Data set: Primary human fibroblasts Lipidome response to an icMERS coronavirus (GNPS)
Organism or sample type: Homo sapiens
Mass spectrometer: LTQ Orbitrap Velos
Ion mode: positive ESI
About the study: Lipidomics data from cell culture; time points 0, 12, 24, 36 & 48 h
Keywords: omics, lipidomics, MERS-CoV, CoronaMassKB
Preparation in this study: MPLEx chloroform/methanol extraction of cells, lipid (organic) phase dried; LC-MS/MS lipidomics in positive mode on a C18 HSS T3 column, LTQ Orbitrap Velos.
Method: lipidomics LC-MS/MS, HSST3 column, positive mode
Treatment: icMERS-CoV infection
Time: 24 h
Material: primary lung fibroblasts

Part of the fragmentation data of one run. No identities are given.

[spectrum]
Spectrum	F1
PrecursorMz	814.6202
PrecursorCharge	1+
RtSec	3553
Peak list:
'184.031': 100
'184.995': 30
'186.008': 8
'629.634': 13
'673.650': 2
'755.603': 7
'771.622': 10

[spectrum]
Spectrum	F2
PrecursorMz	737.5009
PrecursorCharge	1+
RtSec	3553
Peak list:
'116.107': 3
'123.117': 16
'146.981': 5
'184.073': 32
'185.076': 11
'186.077': 8
'311.294': 9
'328.319': 3
'368.351': 100
'394.366': 4

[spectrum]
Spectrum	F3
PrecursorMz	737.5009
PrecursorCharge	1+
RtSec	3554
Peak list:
'184.017': 11
'185.028': 4
'186.127': 2
'311.298': 5
'328.402': 2
'368.384': 100
'369.331': 2
'450.456': 6
'613.622': 13
'690.705': 6
'719.789': 4
'720.775': 3

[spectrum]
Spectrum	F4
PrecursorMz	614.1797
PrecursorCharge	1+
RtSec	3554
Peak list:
'149.044': 22
'221.083': 21
'223.080': 21
'239.094': 13
'241.091': 13
'283.047': 12
'285.009': 12
'287.006': 26
'301.058': 21
'355.069': 22
'356.070': 28
'357.066': 100
'358.067': 46
'359.064': 59

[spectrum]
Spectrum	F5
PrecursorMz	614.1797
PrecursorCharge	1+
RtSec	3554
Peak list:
'221.114': 3
'223.161': 4
'283.090': 5
'355.128': 19
'356.153': 28
'357.137': 100
'358.117': 47
'359.123': 61
'373.134': 5
'374.147': 3
'375.188': 3
'581.220': 10
'596.618': 3
'597.280': 7

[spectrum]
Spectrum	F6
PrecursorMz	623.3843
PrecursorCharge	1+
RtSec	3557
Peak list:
'399.135': 3
'455.197': 24
'511.259': 100
'567.321': 29
'623.383': 3

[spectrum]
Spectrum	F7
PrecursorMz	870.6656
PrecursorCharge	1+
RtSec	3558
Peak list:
'184.074': 8
'246.105': 10
'615.625': 15
'685.744': 100
'729.729': 14
'758.187': 5
'758.949': 7
'810.809': 6
'811.741': 26
'812.820': 17
'834.777': 7
'838.838': 6
'852.873': 28
'853.793': 8

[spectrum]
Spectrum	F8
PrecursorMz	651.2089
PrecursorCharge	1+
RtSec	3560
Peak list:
'341.345': 16
'508.431': 7
'539.407': 8
'590.503': 11
'591.621': 12
'592.841': 15
'593.569': 22
'594.497': 57
'595.589': 67
'615.719': 10
'618.663': 10
'619.757': 21
'632.696': 100
'633.689': 86

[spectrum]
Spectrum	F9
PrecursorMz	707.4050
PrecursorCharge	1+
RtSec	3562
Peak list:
'184.036': 29
'185.001': 2
'237.222': 2
'322.025': 28
'333.369': 28
'351.383': 100
'352.229': 3
'564.654': 4
'565.656': 13
'566.622': 7
'583.700': 2
'688.613': 6
'690.293': 76

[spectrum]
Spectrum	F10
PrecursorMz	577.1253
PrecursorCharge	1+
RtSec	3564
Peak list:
'221.118': 28
'264.285': 10
'265.281': 11
'281.117': 19
'355.100': 48
'415.125': 23
'447.484': 17
'489.107': 16
'517.675': 7
'540.765': 9
'541.767': 7
'558.635': 95
'559.656': 100
'560.640': 10

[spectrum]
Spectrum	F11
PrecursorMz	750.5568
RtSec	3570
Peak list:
'164.008': 15
'184.073': 100
'185.076': 31
'186.077': 19
'359.258': 5
'361.272': 6
'387.287': 16
'394.399': 6
'495.007': 4
'495.244': 7
'509.552': 4
'551.311': 5
'609.514': 6
'707.500': 17

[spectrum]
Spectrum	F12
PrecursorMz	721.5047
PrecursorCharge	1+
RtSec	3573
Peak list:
'184.079': 100
'185.131': 8
'482.510': 2
'579.672': 26
'580.645': 52

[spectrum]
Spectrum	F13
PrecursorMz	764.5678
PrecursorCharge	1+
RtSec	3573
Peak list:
'102.127': 3
'124.999': 3
'184.073': 100
'185.076': 23
'186.077': 10

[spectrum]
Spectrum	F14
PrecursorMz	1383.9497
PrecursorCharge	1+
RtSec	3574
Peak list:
'700.455': 22
'722.123': 22
'765.933': 33
'800.861': 100
'822.297': 21
'854.528': 33
'947.617': 22
'1128.307': 48
'1148.283': 27
'1160.339': 37
'1245.536': 22
'1291.964': 24
'1334.623': 28
'1371.821': 20

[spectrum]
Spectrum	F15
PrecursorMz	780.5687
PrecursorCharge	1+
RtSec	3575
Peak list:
'387.378': 25
'388.367': 47
'389.355': 32
'390.430': 5
'391.381': 7
'392.376': 78
'393.353': 100
'394.365': 53
'419.424': 5
'638.718': 8
'639.690': 71
'721.677': 3
'761.807': 7
'762.720': 41

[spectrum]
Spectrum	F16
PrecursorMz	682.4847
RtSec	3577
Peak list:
'204.123': 4
'289.350': 4
'369.376': 4
'451.545': 4
'551.617': 4
'570.531': 5
'605.661': 4
'614.975': 4
'626.539': 16
'647.738': 10
'659.840': 8
'662.674': 7
'665.303': 100
'666.220': 16

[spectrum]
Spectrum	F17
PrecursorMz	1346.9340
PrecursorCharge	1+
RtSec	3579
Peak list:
'377.404': 24
'483.875': 42
'585.807': 40
'639.848': 87
'657.942': 98
'762.684': 100
'763.811': 70
'859.755': 37
'863.854': 21
'1144.088': 44
'1166.320': 32
'1221.982': 20
'1289.321': 38
'1325.653': 34

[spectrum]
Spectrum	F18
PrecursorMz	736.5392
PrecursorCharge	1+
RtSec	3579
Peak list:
'124.999': 2
'184.073': 100
'185.076': 25
'186.077': 10
'294.315': 31
'295.318': 31
'296.322': 6
'495.273': 5
'551.325': 11
'552.313': 2
'607.390': 5

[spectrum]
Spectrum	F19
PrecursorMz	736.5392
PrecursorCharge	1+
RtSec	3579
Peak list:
'184.047': 56
'185.070': 14
'186.101': 7
'294.323': 27
'378.247': 2
'449.408': 3
'607.587': 8
'663.535': 100
'664.673': 4
'693.743': 2
'701.800': 3
'718.474': 3
'719.429': 5

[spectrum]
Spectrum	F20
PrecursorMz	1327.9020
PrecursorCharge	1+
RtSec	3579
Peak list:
'439.297': 10
'495.364': 22
'496.378': 26
'497.514': 5
'551.451': 31
'552.432': 21
'553.510': 10
'607.583': 21
'608.575': 41
'609.560': 14
'663.523': 52
'664.542': 100
'665.552': 59
'762.740': 16

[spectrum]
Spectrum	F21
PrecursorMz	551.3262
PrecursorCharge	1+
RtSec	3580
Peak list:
'327.077': 18
'328.080': 16
'383.139': 42
'384.143': 59
'439.202': 48
'440.205': 100
'495.264': 19
'496.267': 67

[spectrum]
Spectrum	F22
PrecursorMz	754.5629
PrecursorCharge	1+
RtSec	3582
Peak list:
'361.327': 15
'362.309': 28
'363.339': 16
'390.359': 2
'392.346': 64
'393.345': 100
'394.338': 59
'613.641': 37
'735.872': 3
'736.683': 41

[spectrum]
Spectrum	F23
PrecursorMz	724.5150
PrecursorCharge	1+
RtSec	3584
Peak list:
'183.988': 5
'185.125': 4
'186.082': 6
'311.315': 23
'361.314': 15
'364.264': 52
'600.374': 7
'609.544': 4
'663.906': 6
'664.593': 22
'665.546': 100
'667.548': 7
'681.512': 45
'706.615': 23

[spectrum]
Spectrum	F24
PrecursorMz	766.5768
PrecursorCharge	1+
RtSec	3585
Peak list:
'184.043': 20
'185.072': 6
'186.091': 5
'377.699': 6
'378.316': 100
'389.345': 42
'390.286': 6
'585.769': 8
'586.734': 8
'611.721': 8
'625.615': 43
'707.609': 13
'748.630': 25
'749.713': 6

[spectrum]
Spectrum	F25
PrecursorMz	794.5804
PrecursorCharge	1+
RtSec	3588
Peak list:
'184.076': 84
'185.118': 3
'508.522': 3
'526.471': 12
'614.832': 3
'653.647': 100
'654.633': 3
'663.647': 4
'735.779': 11
'751.759': 3

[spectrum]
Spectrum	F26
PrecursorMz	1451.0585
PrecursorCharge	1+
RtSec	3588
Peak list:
'311.713': 20
'496.771': 18
'605.684': 36
'606.804': 48
'607.964': 31
'705.774': 100
'717.779': 15
'749.850': 36
'803.250': 22
'821.670': 25
'870.606': 18
'1182.611': 21
'1392.250': 30
'1437.927': 24

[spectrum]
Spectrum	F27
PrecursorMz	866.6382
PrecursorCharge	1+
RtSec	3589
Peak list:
'184.056': 100
'184.999': 43
'185.947': 14
'204.222': 14
'262.064': 31
'474.382': 7
'506.527': 30
'611.699': 59
'625.655': 5
'681.794': 75
'784.798': 5
'806.541': 11
'834.701': 9
'848.840': 24

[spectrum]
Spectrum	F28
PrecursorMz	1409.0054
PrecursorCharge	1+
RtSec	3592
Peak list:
'292.288': 14
'532.826': 12
'703.853': 10
'746.787': 12
'756.745': 11
'1058.708': 12
'1101.008': 14
'1222.717': 16
'1286.456': 15
'1308.674': 26
'1317.181': 24
'1349.329': 10
'1363.589': 19
'1372.261': 100

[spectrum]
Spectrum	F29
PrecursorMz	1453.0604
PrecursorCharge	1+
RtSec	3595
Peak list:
'573.697': 42
'607.719': 73
'706.822': 56
'719.782': 100
'829.806': 55
'851.098': 53
'856.773': 47
'929.973': 43
'1099.113': 39
'1260.999': 56
'1266.492': 40
'1392.894': 57
'1433.568': 78
'1446.504': 47

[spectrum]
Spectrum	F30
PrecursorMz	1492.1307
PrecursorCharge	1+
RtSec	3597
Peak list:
'106.887': 8
'184.073': 46
'281.254': 7
'474.259': 8
'495.247': 17
'551.310': 11
'552.339': 7
'605.547': 100
'606.552': 97
'607.376': 16
'619.688': 8
'1103.439': 7
'1262.819': 9
'1268.614': 10

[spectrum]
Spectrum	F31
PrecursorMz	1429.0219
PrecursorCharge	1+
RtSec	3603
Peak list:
'525.549': 25
'656.744': 16
'701.754': 41
'787.872': 19
'788.766': 17
'789.899': 100
'792.757': 16
'854.720': 29
'1018.284': 52
'1317.295': 24
'1324.218': 17
'1378.993': 17
'1412.321': 52
'1420.266': 35

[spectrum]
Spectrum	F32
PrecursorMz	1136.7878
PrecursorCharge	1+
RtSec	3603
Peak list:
'287.256': 16
'309.354': 37
'311.383': 100
'492.520': 19
'498.488': 78
'516.360': 30
'605.667': 33
'651.049': 16
'795.847': 16
'1019.331': 17
'1077.009': 26
'1102.082': 24
'1119.242': 28
'1119.905': 24

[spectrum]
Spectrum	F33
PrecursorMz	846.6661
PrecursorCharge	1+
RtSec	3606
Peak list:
'184.117': 36
'309.351': 5
'507.567': 10
'508.541': 6
'590.637': 8
'591.754': 24
'661.763': 100
'662.611': 4
'705.780': 36
'786.742': 6
'787.763': 24
'788.789': 25
'828.781': 15
'829.840': 7

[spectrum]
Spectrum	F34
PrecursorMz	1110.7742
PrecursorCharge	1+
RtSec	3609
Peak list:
'498.402': 80
'502.413': 19
'508.337': 18
'547.528': 24
'578.572': 19
'604.706': 21
'732.502': 23
'755.796': 24
'792.240': 29
'813.523': 30
'844.925': 23
'853.381': 55
'870.754': 20
'1093.181': 100

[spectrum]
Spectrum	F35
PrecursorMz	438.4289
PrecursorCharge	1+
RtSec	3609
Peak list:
'327.077': 86
'380.388': 9
'381.391': 20
'383.139': 100

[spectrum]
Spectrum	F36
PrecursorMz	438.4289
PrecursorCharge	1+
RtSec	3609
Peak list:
'327.107': 3
'366.446': 3
'380.444': 100
'381.426': 4
'383.168': 56
'406.446': 5

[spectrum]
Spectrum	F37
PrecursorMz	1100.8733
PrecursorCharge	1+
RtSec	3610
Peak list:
'366.400': 44
'380.467': 17
'438.450': 100
'439.100': 4
'551.417': 5
'607.460': 11
'663.530': 49
'664.339': 2

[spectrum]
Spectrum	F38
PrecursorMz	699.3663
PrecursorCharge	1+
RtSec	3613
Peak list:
'306.323': 7
'322.743': 3
'323.384': 66
'324.380': 31
'325.365': 30
'340.067': 20
'341.044': 7
'342.113': 12
'568.873': 4
'679.517': 5
'680.889': 12
'681.734': 39
'682.444': 100

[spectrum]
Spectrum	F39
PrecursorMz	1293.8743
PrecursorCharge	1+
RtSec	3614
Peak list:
'549.597': 24
'586.710': 23
'604.788': 35
'688.637': 17
'811.866': 28
'929.005': 100
'945.873': 20
'959.198': 17
'974.288': 31
'994.004': 17
'1008.116': 27
'1025.287': 31
'1090.783': 89
'1276.061': 54

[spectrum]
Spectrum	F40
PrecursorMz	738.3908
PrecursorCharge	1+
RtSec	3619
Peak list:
'184.114': 8
'311.340': 11
'361.408': 33
'378.294': 88
'400.321': 15
'482.574': 10
'558.752': 25
'576.711': 8
'597.669': 13
'663.651': 68
'665.599': 19
'695.593': 100
'720.704': 24
'721.598': 8

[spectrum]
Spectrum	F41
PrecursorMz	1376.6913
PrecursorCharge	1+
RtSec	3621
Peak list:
'788.835': 64
'789.812': 63
'790.942': 45
'791.672': 56
'1011.455': 87
'1123.946': 40
'1173.259': 100
'1174.175': 43
'1203.327': 51
'1260.511': 53
'1265.530': 39
'1317.127': 48
'1346.427': 58
'1358.353': 44

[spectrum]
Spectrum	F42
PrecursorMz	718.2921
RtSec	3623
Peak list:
'184.040': 37
'325.337': 3
'339.339': 21
'340.299': 24
'364.346': 3
'365.411': 3
'378.313': 99
'379.312': 100
'380.277': 15
'392.312': 14
'393.316': 17
'577.621': 49
'699.679': 35
'700.692': 12

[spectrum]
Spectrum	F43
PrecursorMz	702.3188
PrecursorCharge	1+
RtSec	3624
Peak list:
'339.325': 25
'364.284': 100
'364.965': 4
'390.304': 12
'392.331': 9
'584.722': 7
'645.674': 2
'683.794': 6
'684.650': 25
'685.596': 3

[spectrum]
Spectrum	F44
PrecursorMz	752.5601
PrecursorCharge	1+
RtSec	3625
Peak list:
'361.313': 23
'364.305': 4
'389.362': 2
'392.329': 100
'393.184': 3
'627.615': 3
'628.656': 6
'734.659': 19

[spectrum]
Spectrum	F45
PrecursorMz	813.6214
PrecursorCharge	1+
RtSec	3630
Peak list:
'184.051': 100
'184.994': 15
'186.149': 2
'628.683': 14
'630.671': 3
'753.617': 8
'754.678': 27
'795.766': 14

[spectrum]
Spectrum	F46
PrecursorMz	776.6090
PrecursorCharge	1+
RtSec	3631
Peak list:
'184.018': 100
'184.998': 10
'186.004': 3
'385.308': 32
'390.284': 4
'392.312': 99
'591.617': 6
'635.605': 6
'651.811': 2
'652.729': 2
'732.632': 5
'733.602': 17
'758.660': 23

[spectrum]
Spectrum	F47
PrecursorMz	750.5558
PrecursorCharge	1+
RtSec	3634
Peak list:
'184.136': 18
'359.308': 9
'361.413': 14
'364.396': 78
'387.423': 27
'390.390': 47
'392.389': 46
'393.111': 13
'607.694': 38
'608.802': 26
'609.750': 100
'625.706': 10
'663.636': 41
'732.697': 45

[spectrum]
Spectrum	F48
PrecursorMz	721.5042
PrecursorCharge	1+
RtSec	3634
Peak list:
'184.044': 67
'185.063': 12
'186.070': 2
'371.160': 15
'391.447': 3
'579.747': 2
'581.723': 6
'607.604': 6
'642.877': 2
'663.458': 100
'664.315': 4
'665.549': 2
'704.619': 7
'705.635': 14

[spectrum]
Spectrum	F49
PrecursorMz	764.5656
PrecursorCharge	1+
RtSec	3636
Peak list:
'124.999': 2
'184.073': 100
'185.076': 23
'186.077': 11
'262.252': 5

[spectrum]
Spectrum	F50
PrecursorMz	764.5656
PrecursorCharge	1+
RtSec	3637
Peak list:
'184.034': 100
'185.017': 27
'186.058': 14
'262.315': 10
'378.445': 7
'387.472': 3
'579.657': 9
'584.689': 26
'586.789': 4
'602.762': 10
'623.683': 6
'663.667': 3
'746.765': 3

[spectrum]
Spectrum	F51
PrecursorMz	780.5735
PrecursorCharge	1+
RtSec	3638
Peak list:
'364.282': 4
'387.319': 4
'388.314': 6
'389.308': 5
'390.305': 7
'391.352': 3
'392.327': 14
'393.329': 16
'394.308': 8
'417.466': 3
'639.645': 100
'640.350': 3
'721.630': 4
'762.701': 8

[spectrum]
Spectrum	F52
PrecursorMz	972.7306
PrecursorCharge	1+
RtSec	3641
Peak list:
'94.940': 7
'159.114': 6
'184.073': 100
'227.199': 10
'264.268': 73
'282.277': 11
'283.265': 7
'353.420': 7
'387.688': 8
'439.205': 7
'495.244': 8
'555.283': 7
'630.615': 12
'833.785': 10

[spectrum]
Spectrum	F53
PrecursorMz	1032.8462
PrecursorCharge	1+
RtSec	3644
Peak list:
'90.884': 6
'107.115': 6
'133.960': 5
'167.043': 7
'279.247': 7
'281.246': 47
'306.978': 7
'309.277': 100
'311.293': 11
'337.309': 11
'422.176': 8
'605.520': 8
'730.698': 7
'745.516': 6

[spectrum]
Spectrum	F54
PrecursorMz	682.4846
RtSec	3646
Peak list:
'327.159': 48
'328.289': 18
'341.345': 16
'395.365': 27
'439.193': 45
'440.314': 65
'551.594': 31
'552.515': 77
'570.647': 25
'624.804': 23
'646.845': 16
'663.960': 39
'664.750': 100
'665.700': 32

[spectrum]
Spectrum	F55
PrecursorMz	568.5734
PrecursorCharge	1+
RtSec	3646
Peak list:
'266.283': 25
'267.268': 5
'284.294': 73
'296.330': 19
'297.334': 7
'300.325': 29
'302.304': 11
'310.310': 7
'311.313': 8
'312.325': 12
'532.538': 7
'549.579': 10
'550.551': 100
'550.630': 6

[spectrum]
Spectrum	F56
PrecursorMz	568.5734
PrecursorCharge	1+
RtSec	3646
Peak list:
'284.330': 4
'549.954': 5
'550.704': 100
'551.730': 4

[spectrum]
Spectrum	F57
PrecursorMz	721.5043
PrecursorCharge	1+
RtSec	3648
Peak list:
'184.083': 100
'185.147': 6
'371.089': 18
'537.700': 3
'579.752': 9
'580.720': 22
'597.722': 5
'663.696': 9
'664.529': 4
'666.070': 3
'685.928': 3
'702.813': 8
'703.749': 6
'704.588': 3

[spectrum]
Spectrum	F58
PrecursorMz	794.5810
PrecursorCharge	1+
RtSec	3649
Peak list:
'184.051': 37
'526.503': 5
'614.763': 4
'639.702': 4
'652.681': 2
'653.665': 100
'654.614': 3
'735.624': 24
'751.620': 17
'776.701': 6

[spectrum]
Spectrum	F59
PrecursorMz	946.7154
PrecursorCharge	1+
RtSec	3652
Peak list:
'95.085': 7
'106.888': 5
'157.867': 5
'171.188': 5
'183.167': 6
'184.072': 40
'252.267': 7
'264.267': 100
'282.276': 19
'307.020': 5
'423.184': 5
'483.769': 5
'591.714': 6
'690.692': 5

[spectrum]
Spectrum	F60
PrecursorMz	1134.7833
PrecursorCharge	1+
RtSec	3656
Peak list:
'309.377': 100
'508.522': 12
'580.647': 10
'691.747': 10
'732.316': 13
'790.716': 16
'864.795': 14
'942.991': 10
'964.889': 12
'968.060': 10
'972.060': 16
'972.846': 59
'994.485': 16
'1117.042': 16

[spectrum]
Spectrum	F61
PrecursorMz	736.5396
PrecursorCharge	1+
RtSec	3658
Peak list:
'124.999': 5
'184.073': 100
'185.076': 23
'186.077': 12
'294.314': 9

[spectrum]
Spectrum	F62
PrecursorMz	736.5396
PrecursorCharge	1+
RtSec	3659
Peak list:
'184.042': 100
'184.992': 26
'186.002': 8
'294.297': 10
'551.700': 7
'590.725': 4
'595.698': 8
'612.678': 21
'663.512': 60
'676.706': 5
'701.733': 7
'717.814': 4
'718.745': 20
'719.653': 9

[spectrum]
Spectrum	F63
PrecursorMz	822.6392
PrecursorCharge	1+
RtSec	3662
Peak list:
'184.026': 58
'184.816': 2
'639.633': 2
'681.661': 100
'682.676': 2
'762.753': 7
'763.695': 25

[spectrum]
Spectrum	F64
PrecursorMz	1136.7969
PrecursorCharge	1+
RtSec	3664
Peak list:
'309.319': 100
'310.288': 55
'311.257': 26
'498.375': 21
'512.264': 27
'528.313': 22
'568.715': 23
'609.675': 31
'613.643': 20
'650.813': 28
'896.586': 23
'1077.144': 48
'1119.100': 97
'1119.745': 26

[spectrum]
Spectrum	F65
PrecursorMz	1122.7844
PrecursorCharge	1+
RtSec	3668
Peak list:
'309.384': 100
'337.351': 32
'472.445': 31
'512.138': 38
'593.652': 38
'618.750': 42
'860.194': 56
'891.801': 73
'915.069': 33
'959.443': 62
'1065.119': 73
'1081.423': 44
'1091.004': 39
'1105.194': 98

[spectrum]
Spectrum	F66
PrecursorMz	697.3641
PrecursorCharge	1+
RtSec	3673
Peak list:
'305.347': 16
'323.332': 96
'340.020': 29
'566.751': 9
'641.558': 6
'678.814': 13
'680.282': 100

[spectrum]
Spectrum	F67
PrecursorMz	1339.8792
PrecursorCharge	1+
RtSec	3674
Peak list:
'639.709': 20
'646.658': 20
'772.657': 26
'785.605': 25
'788.744': 39
'928.859': 18
'929.955': 18
'971.818': 44
'1055.914': 34
'1156.927': 19
'1264.361': 27
'1305.924': 24
'1321.450': 21
'1322.268': 100

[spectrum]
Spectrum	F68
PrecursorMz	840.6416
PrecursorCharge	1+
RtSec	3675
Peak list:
'184.039': 100
'185.010': 5
'654.837': 4
'655.697': 93
'656.779': 2
'742.707': 2
'763.765': 3
'781.632': 9
'782.664': 4
'793.779': 3
'822.897': 8

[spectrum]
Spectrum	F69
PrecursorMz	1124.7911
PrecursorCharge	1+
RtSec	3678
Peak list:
'309.307': 14
'486.290': 11
'500.566': 11
'711.864': 18
'764.782': 12
'856.774': 29
'970.119': 16
'992.942': 17
'1051.253': 13
'1067.188': 10
'1092.990': 24
'1107.148': 100
'1107.830': 23
'1112.904': 17

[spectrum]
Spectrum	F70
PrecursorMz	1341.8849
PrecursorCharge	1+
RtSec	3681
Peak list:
'693.617': 33
'735.710': 45
'745.732': 29
'1046.146': 31
'1090.921': 54
'1120.354': 33
'1138.831': 32
'1180.844': 34
'1257.108': 30
'1296.486': 52
'1306.417': 36
'1308.089': 27
'1324.067': 100
'1325.172': 49

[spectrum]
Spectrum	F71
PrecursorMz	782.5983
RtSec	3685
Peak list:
'95.085': 4
'146.981': 10
'184.073': 87
'294.314': 5
'295.318': 6
'389.304': 51
'390.308': 100
'391.311': 65
'392.291': 12
'393.295': 17
'394.297': 9
'577.514': 4
'599.498': 11
'723.486': 6

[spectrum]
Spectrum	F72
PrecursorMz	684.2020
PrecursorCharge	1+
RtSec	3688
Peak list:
'149.045': 29
'167.055': 9
'221.084': 36
'225.042': 30
'239.094': 22
'281.051': 12
'285.009': 21
'299.061': 18
'341.017': 54
'355.069': 62
'359.028': 100
'400.984': 10
'418.995': 7
'429.088': 40

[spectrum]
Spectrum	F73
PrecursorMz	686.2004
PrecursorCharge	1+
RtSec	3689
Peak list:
'149.045': 55
'221.084': 47
'225.042': 43
'239.094': 32
'341.017': 45
'342.018': 28
'343.015': 48
'355.069': 52
'356.070': 32
'357.067': 59
'359.028': 90
'360.028': 52
'361.025': 100
'431.086': 47

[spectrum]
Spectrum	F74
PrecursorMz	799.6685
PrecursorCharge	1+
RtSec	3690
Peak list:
'184.099': 100
'185.038': 3
'657.808': 3
'658.726': 50
'740.669': 6
'781.778': 31

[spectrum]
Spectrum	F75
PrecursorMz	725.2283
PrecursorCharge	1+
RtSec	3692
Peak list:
'361.309': 27
'364.292': 100
'365.294': 16
'601.680': 11
'608.785': 7
'627.682': 10
'665.597': 15
'666.628': 19
'668.654': 12
'669.691': 15
'681.637': 13
'706.714': 25
'707.730': 31
'708.649': 7

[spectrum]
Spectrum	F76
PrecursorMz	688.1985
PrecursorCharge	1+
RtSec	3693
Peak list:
'149.044': 43
'221.084': 30
'223.079': 26
'225.043': 27
'227.039': 25
'343.015': 51
'344.015': 21
'357.067': 56
'359.033': 32
'360.028': 33
'361.025': 100
'362.025': 42
'363.023': 41
'431.086': 25

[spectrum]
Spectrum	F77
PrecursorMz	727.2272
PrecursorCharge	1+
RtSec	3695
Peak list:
'363.301': 11
'364.338': 12
'414.413': 19
'595.783': 24
'596.734': 38
'609.718': 43
'625.766': 11
'667.657': 19
'668.684': 15
'683.597': 100
'684.551': 32
'708.690': 41
'709.740': 46
'710.809': 12

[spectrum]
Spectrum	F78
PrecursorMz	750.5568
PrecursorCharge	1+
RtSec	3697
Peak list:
'184.049': 21
'185.120': 13
'361.315': 14
'364.321': 100
'365.422': 11
'387.420': 55
'390.346': 99
'392.306': 51
'608.766': 9
'609.676': 46
'626.734': 74
'663.753': 19
'692.860': 8
'732.715': 64

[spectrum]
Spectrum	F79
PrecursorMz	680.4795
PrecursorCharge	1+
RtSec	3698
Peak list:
'568.570': 7
'606.463': 6
'619.708': 6
'620.801': 9
'622.210': 10
'622.892': 8
'623.635': 8
'624.570': 40
'644.689': 11
'645.774': 17
'648.675': 9
'661.935': 18
'662.746': 100
'663.664': 40

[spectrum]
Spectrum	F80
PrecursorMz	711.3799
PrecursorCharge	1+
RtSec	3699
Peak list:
'319.349': 24
'336.768': 7
'337.401': 100
'340.050': 24
'580.811': 11
'590.724': 4
'594.806': 3
'612.754': 5
'654.732': 2
'655.588': 5
'665.628': 5
'666.697': 3
'692.765': 13
'694.263': 96

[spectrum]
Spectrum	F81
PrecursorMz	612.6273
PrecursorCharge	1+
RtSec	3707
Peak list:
'264.300': 9
'313.347': 16
'339.372': 17
'355.183': 12
'356.210': 10
'357.123': 18
'468.564': 7
'524.648': 8
'538.676': 9
'552.729': 12
'566.788': 13
'577.634': 16
'594.782': 100
'595.647': 19

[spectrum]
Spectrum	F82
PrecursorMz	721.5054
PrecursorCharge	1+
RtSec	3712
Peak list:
'184.033': 100
'185.037': 8
'365.363': 97
'366.381': 34
'579.647': 7
'580.716': 9
'591.553': 14
'592.611': 9
'661.598': 3
'662.832': 3
'685.696': 4
'702.850': 12
'703.719': 19
'704.661': 12

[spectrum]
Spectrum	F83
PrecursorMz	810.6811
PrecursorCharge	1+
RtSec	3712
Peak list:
'124.999': 2
'146.981': 21
'184.073': 100
'605.547': 7
'626.581': 3
'627.590': 22
'751.588': 8

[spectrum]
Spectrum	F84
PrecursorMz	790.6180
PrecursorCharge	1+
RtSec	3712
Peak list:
'184.059': 100
'185.021': 26
'186.015': 10
'605.631': 90
'771.850': 2
'772.786': 7

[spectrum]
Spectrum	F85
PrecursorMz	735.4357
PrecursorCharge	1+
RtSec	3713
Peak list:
'184.064': 87
'185.069': 5
'322.054': 23
'361.401': 35
'378.429': 3
'379.461': 100
'394.432': 3
'395.351': 3
'592.694': 3
'593.711': 10
'594.709': 5
'716.763': 8
'718.342': 61

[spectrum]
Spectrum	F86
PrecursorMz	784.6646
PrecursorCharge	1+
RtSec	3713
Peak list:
'183.985': 17
'309.272': 9
'601.670': 3
'604.688': 15
'622.770': 5
'641.654': 3
'642.725': 4
'643.703': 34
'724.631': 4
'725.602': 28
'766.726': 100
'767.632': 3

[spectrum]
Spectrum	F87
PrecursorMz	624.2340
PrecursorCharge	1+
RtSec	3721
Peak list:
'149.044': 65
'167.055': 19
'221.083': 100
'222.084': 46
'225.042': 90
'226.042': 40
'239.094': 61
'240.095': 32
'281.050': 19
'282.051': 15
'295.102': 31
'296.103': 25
'299.061': 36
'300.061': 27

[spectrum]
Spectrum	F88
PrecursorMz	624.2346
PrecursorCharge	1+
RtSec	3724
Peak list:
'149.044': 50
'167.055': 15
'207.031': 6
'209.011': 4
'221.083': 100
'225.042': 86
'239.094': 67
'281.050': 24
'295.102': 46
'299.061': 39
'313.113': 9
'355.068': 10
'359.027': 4
'369.121': 16

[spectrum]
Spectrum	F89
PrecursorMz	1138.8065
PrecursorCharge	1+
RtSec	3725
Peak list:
'522.438': 10
'528.528': 17
'529.771': 10
'555.448': 13
'760.568': 10
'762.791': 10
'790.825': 11
'798.613': 10
'856.948': 14
'924.623': 10
'1104.115': 10
'1106.958': 33
'1120.919': 100
'1121.868': 10

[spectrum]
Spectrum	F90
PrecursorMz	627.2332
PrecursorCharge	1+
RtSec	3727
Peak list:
'221.118': 18
'222.087': 16
'223.099': 13
'295.142': 13
'296.136': 19
'297.149': 19
'298.152': 14
'370.216': 17
'371.188': 20
'372.187': 22
'446.216': 11
'571.558': 13
'608.687': 13
'610.161': 100

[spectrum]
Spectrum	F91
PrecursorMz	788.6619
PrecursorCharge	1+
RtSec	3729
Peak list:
'184.021': 100
'185.076': 10
'603.683': 3
'769.824': 3
'770.753': 17
